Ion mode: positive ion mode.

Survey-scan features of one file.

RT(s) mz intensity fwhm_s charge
139 353.218 3.7e3 4 -
139 494.259 3.6e3 3 -
139 402.892 3.3e3 3 3
139 375.187 2.9e3 4 -
139 477.255 2.8e3 2 3
139 195.962 2.7e3 26 -
139 570.808 2.5e3 3 2
139 551.559 3.9e3 2 -
139 551.311 3.2e3 2 2
139 524.959 3.1e3 2 3
139 393.971 3.9e3 2 2
139 394.226 3.1e3 2 -
139 401.248 2.6e3 4 3
140 447.989 3.0e3 2 2
140 448.240 2.8e3 2 -
140 346.222 1.2e4 2 1
140 425.726 2.7e3 2 -
140 302.196 2.6e3 4 -
140 596.981 2.5e3 2 3
140 276.181 2.3e3 2 -
141 170.060 1.5e4 2 1
141 289.049 1.4e4 2 -
141 159.092 1.0e4 2 -
141 132.079 9.4e3 2 1
141 117.057 8.5e3 2 -
141 622.328 7.8e3 2 2
141 590.318 7.4e3 2 3
141 115.054 7.4e3 2 -
141 130.064 6.6e3 2 -
141 227.078 6.6e3 2 -
141 306.038 6.1e3 2 -
141 373.001 5.8e3 2 1
141 142.065 5.6e3 2 -
141 622.077 5.5e3 2 2
141 498.064 3.7e3 2 -
141 193.520 2.7e3 2 -
141 498.266 2.6e3 2 -
141 391.013 2.5e3 2 -
141 442.991 5.0e3 2 2
141 178.133 4.9e3 3 -
141 443.244 4.6e3 2 -
141 302.078 4.2e3 2 -
141 261.143 3.6e3 1 -
141 497.863 2.8e3 3 -
141 366.183 4.0e3 2 3
141 474.754 2.4e3 1 -
142 566.890 2.9e3 2 -
142 500.921 4.9e3 2 3
142 708.361 3.0e3 3 2
143 386.627 1.1e4 2 2
143 405.604 2.6e3 2 -
143 475.254 1.4e4 3 2
143 734.306 1.2e4 2 1
143 441.332 9.2e3 2 1
143 221.169 7.3e3 2 -
143 484.991 4.0e3 2 -
143 129.979 2.9e3 3 -
143 718.040 2.4e3 3 3
143 475.505 1.2e4 2 -
143 633.336 1.2e4 2 3
143 658.841 5.1e3 3 2
143 484.741 4.7e3 2 -
143 710.034 4.4e3 3 3
143 360.852 3.4e3 2 3
143 476.007 3.2e3 2 -
143 645.981 2.9e3 2 3
143 281.113 1.5e4 2 1
143 532.779 9.2e3 2 2
143 532.530 8.8e3 2 2
143 114.091 3.1e3 3 -
143 435.234 2.7e3 3 -
143 542.267 2.5e3 3 -
144 709.703 4.6e3 2 3
144 682.038 3.6e3 2 3
144 258.133 3.0e3 3 -
144 542.262 2.3e3 3 -
144 437.261 1.4e4 2 2
144 692.044 6.0e3 2 3
144 692.376 5.6e3 3 3
144 509.607 4.8e3 2 3
144 456.235 2.3e3 2 -
144 257.979 1.1e4 5 -
144 565.043 3.6e3 3 2
144 459.244 3.3e3 2 2
145 482.259 5.6e3 2 2
145 564.791 4.5e3 3 2
145 472.927 2.8e3 2 3
145 500.765 2.7e3 2 -
145 386.208 2.4e3 3 -
145 276.181 2.4e3 2 -
145 590.302 6.3e3 2 -
145 482.509 5.3e3 3 2
145 590.052 4.9e3 2 -
145 386.009 3.1e3 2 -
145 261.143 1.4e4 2 -
145 390.190 3.0e3 2 -
146 384.770 4.6e3 2 2
146 378.631 3.3e3 2 2
146 258.130 3.0e3 48 -
146 676.338 2.9e3 2 -
146 547.620 5.8e3 2 3
146 718.309 3.6e3 2 1
146 283.175 1.3e4 3 -
146 666.830 3.5e3 2 2
146 461.985 2.4e3 2 2
147 475.917 1.5e4 2 3
147 533.865 5.4e3 2 -
147 667.079 5.3e3 2 -
147 533.664 3.9e3 2 -
147 534.064 3.9e3 2 -
147 713.371 3.8e3 2 2
147 488.565 3.2e3 2 3
147 686.317 2.6e3 2 1
147 155.153 4.8e3 2 -
147 130.017 2.7e3 2 -
148 316.212 1.7e4 2 1
148 406.553 2.4e3 2 3
148 201.109 3.4e3 2 -
148 257.975 1.1e4 6 -
148 239.966 8.9e3 14 -
148 492.172 6.9e3 2 1
148 418.198 2.8e3 2 2
149 547.949 6.7e3 2 3
149 437.730 4.4e3 2 2
149 129.979 3.1e3 3 -
149 263.928 2.6e3 15 -
149 301.119 8.8e3 4 1
149 230.889 2.9e3 104 -
149 272.933 8.9e3 36 -
150 384.772 1.6e4 2 2
150 768.536 3.7e3 2 1
150 426.136 2.8e3 2 -
150 256.954 2.5e3 19 -
150 520.241 6.3e3 2 3
150 760.885 6.1e3 3 2
150 174.021 5.7e3 1 -
150 186.035 3.0e3 44 -
150 779.857 2.9e3 3 2
150 505.266 2.6e3 5 3
150 771.872 2.4e3 2 2
150 268.656 3.5e3 2 -
151 458.224 5.7e3 2 3
151 318.877 1.1e4 1 -
151 231.907 7.9e3 87 -
151 280.097 7.3e3 1 -
151 151.035 6.8e3 49 -
151 88.022 6.7e3 1 -
151 368.846 5.9e3 3 -
151 120.080 5.6e3 2 -
151 77.039 5.4e3 2 -
151 100.112 4.6e3 1 -
151 229.143 3.4e3 8 -
151 361.870 3.3e3 1 -
151 274.965 4.3e3 69 -
151 236.073 3.8e3 3 -
151 269.126 3.2e3 2 -
152 585.375 9.1e3 2 1
152 169.045 7.5e3 64 -
152 540.779 3.7e3 2 2
152 282.907 3.5e3 4 -
152 362.759 3.1e3 2 2
152 293.190 3.0e3 2 2
152 540.526 2.9e3 1 2
152 218.151 6.7e3 75 -
152 429.199 3.6e3 4 -
152 450.482 2.9e3 2 -
152 450.234 2.7e3 2 2
153 195.086 1.9e4 2 -
153 510.585 1.2e4 2 3
153 295.128 3.7e3 2 -
153 820.898 3.0e3 2 2
153 560.255 2.6e3 3 3
153 327.201 1.6e4 2 1
153 130.158 1.2e4 2 -
153 344.227 1.2e4 2 1
153 416.219 3.6e3 2 -
153 365.155 3.3e3 2 -
154 629.400 2.4e3 2 -
154 279.133 7.4e3 1 -
154 147.090 5.5e3 2 1
155 653.327 3.2e3 2 1
155 257.975 9.9e3 7 -
155 165.046 4.2e3 94 -
155 129.980 3.0e3 5 -
155 358.200 2.9e3 1 -
156 526.293 2.8e3 2 -
156 629.069 2.3e3 3 2
156 246.170 6.7e3 2 -
156 718.932 6.0e3 3 -
156 719.078 4.8e3 3 -
156 629.317 4.3e3 3 -
156 718.787 4.0e3 3 -
156 629.192 3.4e3 3 -
156 838.413 3.3e3 3 3
156 629.440 3.0e3 2 -
156 719.362 2.9e3 2 -
156 838.584 4.5e3 3 3
156 719.216 4.3e3 2 -
156 627.997 2.8e3 3 -
156 627.833 2.8e3 2 2
156 932.667 2.8e3 2 -
156 578.431 1.7e4 2 -
156 529.030 1.6e4 2 -
156 679.355 1.6e4 3 -
156 578.179 1.5e4 2 2
156 791.910 1.4e4 3 3
156 924.679 1.4e4 3 -
156 528.778 1.3e4 2 2
156 924.877 1.3e4 2 -
156 792.413 1.3e4 2 -
156 924.480 1.3e4 2 1
156 578.555 1.2e4 2 -
156 770.400 1.1e4 2 1
156 660.489 1.1e4 2 1
156 594.310 9.7e3 3 -
156 993.706 9.5e3 3 -
156 594.440 9.1e3 2 -
156 661.347 8.8e3 3 -
156 679.498 8.5e3 3 -
156 993.909 7.7e3 2 -
156 950.489 7.5e3 2 -
156 678.779 6.4e3 3 1
156 950.089 5.8e3 3 1
156 925.281 5.3e3 2 -
156 776.890 4.8e3 2 3
156 924.278 4.8e3 2 -
156 932.267 4.6e3 2 -
156 679.645 4.6e3 2 -
156 932.471 4.4e3 2 -
156 834.244 4.4e3 2 3
156 704.702 4.2e3 2 3
156 578.806 3.9e3 2 -
156 932.067 3.6e3 3 -
156 621.821 3.2e3 2 -
156 452.729 3.2e3 4 2
156 798.235 3.0e3 2 3
156 629.061 2.8e3 3 2
156 666.196 2.6e3 2 -
156 958.080 2.5e3 3 -
156 949.892 2.5e3 3 -
156 679.780 2.4e3 3 -
156 666.343 2.4e3 3 -
156 715.646 2.4e3 3 -
156 694.929 2.3e3 3 -
157 578.305 1.8e4 3 -
157 678.925 1.6e4 3 -
157 710.366 1.6e4 2 -
157 621.321 1.3e4 2 -
157 661.204 1.2e4 3 -
157 621.445 1.2e4 3 -
157 993.505 1.1e4 2 -
157 423.424 1.0e4 2 -
157 670.924 9.6e3 2 -
157 827.755 9.5e3 3 1
157 621.571 9.4e3 2 -
157 709.652 9.1e3 3 1
157 621.196 9.0e3 2 2
157 782.574 8.8e3 2 -
157 671.066 8.7e3 2 -
157 710.509 8.6e3 3 -
157 925.082 8.4e3 3 -
157 993.304 8.3e3 2 1
157 423.225 7.9e3 2 -
157 950.290 7.6e3 2 -
157 670.780 7.4e3 2 1
157 594.188 7.0e3 2 2
157 594.560 7.0e3 2 -
157 671.208 6.8e3 2 -
157 791.744 6.4e3 2 1
157 782.408 6.3e3 3 3
157 678.784 6.1e3 3 1
157 578.053 6.0e3 2 -
157 834.414 5.9e3 3 3
157 423.626 5.8e3 2 -
157 782.908 5.7e3 3 -
157 679.637 5.0e3 3 -
157 950.691 4.9e3 3 -
157 642.338 4.6e3 3 -
157 994.106 4.5e3 3 -
157 529.530 4.4e3 3 -
157 938.890 4.3e3 2 -
157 587.186 4.3e3 2 -
157 671.352 3.9e3 2 -
157 587.059 3.7e3 2 2
157 715.504 3.4e3 3 -
157 993.106 3.2e3 3 -
157 798.403 3.2e3 3 3
157 957.683 3.2e3 2 -
157 538.515 3.2e3 2 -
157 594.061 3.2e3 2 -
157 715.359 3.0e3 2 -
157 950.894 3.0e3 3 -
157 776.729 3.0e3 2 3
157 423.826 3.0e3 2 -
157 562.295 2.8e3 3 -
157 938.687 2.8e3 2 -
157 670.637 2.8e3 3 -
157 957.878 2.7e3 3 -
157 594.809 2.7e3 3 -
157 587.435 2.7e3 3 -
157 642.193 2.3e3 2 -
157 448.188 8.6e3 2 3
157 642.625 5.5e3 2 -
157 642.482 5.5e3 2 -
157 749.393 5.1e3 2 -
157 587.309 4.7e3 2 -
157 749.224 3.9e3 2 3
157 642.768 3.9e3 2 -
157 621.068 3.7e3 2 -
157 672.281 3.1e3 2 -
157 562.423 3.0e3 2 -
157 939.090 2.9e3 2 -
157 749.724 2.8e3 2 -
157 782.236 2.5e3 2 -
157 789.072 2.4e3 2 -
157 745.420 1.2e4 2 1
157 392.186 7.6e3 2 2
157 384.204 3.1e3 1 -
157 395.194 2.7e3 2 -
158 590.259 9.7e3 2 1
158 314.606 4.8e3 2 2
158 373.214 4.6e3 2 2
158 177.138 3.4e3 5 -
158 301.075 2.6e3 22 -
158 574.695 3.0e3 2 -
158 574.295 2.6e3 2 -
158 574.495 3.5e3 2 -
158 456.847 2.6e3 2 -
159 677.355 5.1e3 2 -
159 677.640 4.9e3 3 -
159 677.782 4.5e3 3 -
159 790.242 4.5e3 3 -
159 320.125 4.1e3 2 1
159 592.937 4.1e3 2 -
159 285.203 3.8e3 2 2
159 592.812 3.7e3 2 2
159 790.078 3.7e3 2 3
159 754.230 3.3e3 2 -
159 646.773 3.0e3 3 -
159 593.185 2.9e3 3 -
159 565.926 2.7e3 2 -
159 565.802 2.3e3 2 -
159 677.495 6.2e3 2 -
159 646.628 3.6e3 3 -
159 593.062 3.6e3 3 -
159 790.578 3.0e3 3 -
159 646.484 2.8e3 2 -
159 508.757 2.5e3 2 -
160 393.210 1.7e4 2 1
160 388.254 1.7e4 2 1
160 371.227 7.7e3 2 1
160 366.902 2.6e3 2 3
160 742.130 5.1e3 3 2
160 282.903 3.9e3 10 -
160 495.090 3.7e3 2 3
160 362.242 3.3e3 2 -
160 316.142 1.4e4 2 1
160 593.907 1.3e4 2 -
160 594.107 1.0e4 2 -
160 593.710 7.6e3 3 1
160 594.509 3.7e3 2 -
160 495.261 3.5e3 3 -
160 741.882 2.8e3 2 2
160 571.500 2.6e3 3 -
160 728.043 2.3e3 3 2
161 599.389 5.9e3 2 1
161 571.297 4.4e3 2 -
161 571.097 4.0e3 3 -
161 570.898 2.7e3 2 -
161 300.200 2.4e3 2 -
161 699.105 3.1e3 2 2
161 667.092 2.9e3 2 -
161 701.766 2.4e3 2 -
161 377.146 1.3e4 2 1
161 399.126 5.0e3 2 1
161 580.257 4.8e3 2 -
161 336.192 4.7e3 2 -
161 699.350 4.0e3 2 2
161 215.125 1.6e4 4 -
161 257.979 9.5e3 2 -
161 387.157 4.4e3 3 -
161 605.311 3.7e3 2 2
161 282.907 3.6e3 2 -
161 627.294 3.1e3 2 2
162 272.183 1.3e4 3 -
162 328.159 5.2e3 2 2
162 450.501 4.5e3 2 -
162 546.295 2.7e3 3 -
162 450.249 3.9e3 3 2
162 777.633 1.7e4 2 2
162 147.091 1.4e4 4 1
162 758.770 1.2e4 3 1
162 330.205 4.9e3 2 1
162 787.369 4.4e3 2 2
162 787.121 3.2e3 2 2
162 145.002 2.9e3 4 -
162 630.300 2.5e3 2 -
162 319.167 2.5e3 3 -
162 957.700 2.4e3 2 2
163 758.973 1.7e4 2 1
